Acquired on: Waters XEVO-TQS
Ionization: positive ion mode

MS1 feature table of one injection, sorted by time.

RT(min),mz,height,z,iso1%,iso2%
13.02,241.301,5.5e6,-,-,-
13.02,347.170,4.2e6,-,-,-
13.05,387.877,2.3e7,-,-,-
13.05,268.211,1.6e7,2,36,-
13.05,326.186,1.5e7,-,-,-
13.05,268.274,1.5e7,-,-,-
13.05,240.545,1.5e7,-,-,-
13.05,268.148,1.5e7,2,41,-
13.05,267.896,1.5e7,-,-,-
13.05,268.337,1.5e7,-,-,-
13.05,268.463,1.4e7,-,-,-
13.05,326.060,1.4e7,-,-,-
13.05,268.400,1.3e7,-,-,-
13.05,268.526,1.3e7,-,-,-
13.05,325.871,1.1e7,-,-,-
13.05,402.433,9.5e6,-,-,-
13.05,409.175,9.5e6,-,-,-
13.05,402.496,8.8e6,-,-,-
13.05,408.734,8.5e6,-,-,-
13.05,346.099,8.3e6,-,-,-
13.05,346.477,8.2e6,2,57,-
13.05,409.364,8.0e6,-,-,-
13.05,346.414,8.0e6,-,-,-
13.05,401.866,8.0e6,-,-,-
13.05,408.860,7.9e6,-,-,-
13.05,345.973,7.6e6,-,-,-
13.05,409.427,7.2e6,-,-,-
13.05,335.387,6.6e6,-,-,-
13.05,374.203,6.3e6,-,-,-
13.05,373.888,6.1e6,-,-,-
13.05,374.329,6.1e6,-,-,-
13.05,374.392,6.1e6,-,-,-
13.05,374.266,5.8e6,-,-,-
13.05,362.987,5.6e6,-,-,-
13.05,373.951,5.4e6,-,-,-
13.05,366.390,5.4e6,-,-,-
13.05,241.238,5.3e6,-,-,-
13.05,363.491,5.1e6,-,-,-
13.05,346.666,4.7e6,-,-,-
13.05,365.948,4.6e6,-,-,-
13.05,371.242,4.4e6,-,-,-
13.05,241.490,4.4e6,-,-,-
13.05,345.658,4.4e6,-,-,-
13.05,211.996,3.9e6,-,-,-
13.09,388.570,2.2e7,2,37,-
13.09,387.814,2.0e7,-,-,-
13.09,387.751,1.9e7,-,-,-
13.09,326.312,1.5e7,-,-,-
13.09,326.123,1.5e7,-,-,-
13.09,268.022,1.4e7,-,-,-
13.09,268.085,1.4e7,-,-,-
13.09,267.959,1.3e7,-,-,-
13.09,325.934,1.3e7,-,-,-
13.09,325.808,1.1e7,-,-,-
13.09,402.244,1.0e7,-,-,-
13.09,334.819,9.8e6,2,60,-
13.09,325.745,9.6e6,-,-,-
13.09,389.263,9.3e6,-,-,-
13.09,401.992,9.0e6,-,-,-
13.09,402.118,8.9e6,2,72,-
13.09,389.326,8.8e6,-,-,-
13.09,267.706,8.8e6,-,-,-
13.09,389.389,8.6e6,-,-,-
13.09,402.559,8.6e6,-,-,-
13.09,362.861,8.0e6,2,67,-
13.09,401.929,7.7e6,-,-,-
13.09,389.452,7.5e6,-,-,-
13.09,389.515,7.2e6,-,-,-
13.09,430.536,7.0e6,-,-,-
13.09,430.473,6.9e6,-,-,-
13.09,430.347,6.5e6,-,-,-
13.09,430.032,6.5e6,-,-,-
13.09,389.578,6.5e6,-,-,-
13.09,374.014,6.3e6,-,-,-
13.09,430.599,6.2e6,-,-,-
13.09,363.050,5.9e6,-,-,-
13.09,401.740,5.6e6,-,-,-
13.09,366.327,5.1e6,-,-,-
13.09,373.762,4.7e6,-,-,-
13.09,409.553,4.7e6,-,-,-
13.09,367.398,4.6e6,-,-,-
13.12,387.688,1.1e7,-,-,-
13.12,345.910,9.0e6,-,-,-
13.12,402.055,8.5e6,-,-,-
13.12,345.784,6.6e6,-,-,-
13.12,374.518,5.7e6,-,-,-
13.12,241.175,5.6e6,-,-,-
13.12,241.112,5.6e6,-,-,-
13.12,240.797,4.7e6,-,-,-
13.12,374.581,4.7e6,-,-,-
13.12,374.644,4.2e6,-,-,-
13.12,365.822,4.1e6,-,-,-
13.15,488.000,2.3e7,2,92,-
13.15,402.370,8.8e6,-,-,-
13.15,91.364,6.1e6,-,-,-
13.15,422.533,6.1e6,-,-,-
13.15,422.155,5.6e6,2,80,-
13.15,345.721,5.4e6,-,-,-
13.15,422.092,5.1e6,-,-,-
13.15,348.557,5.0e6,-,-,-
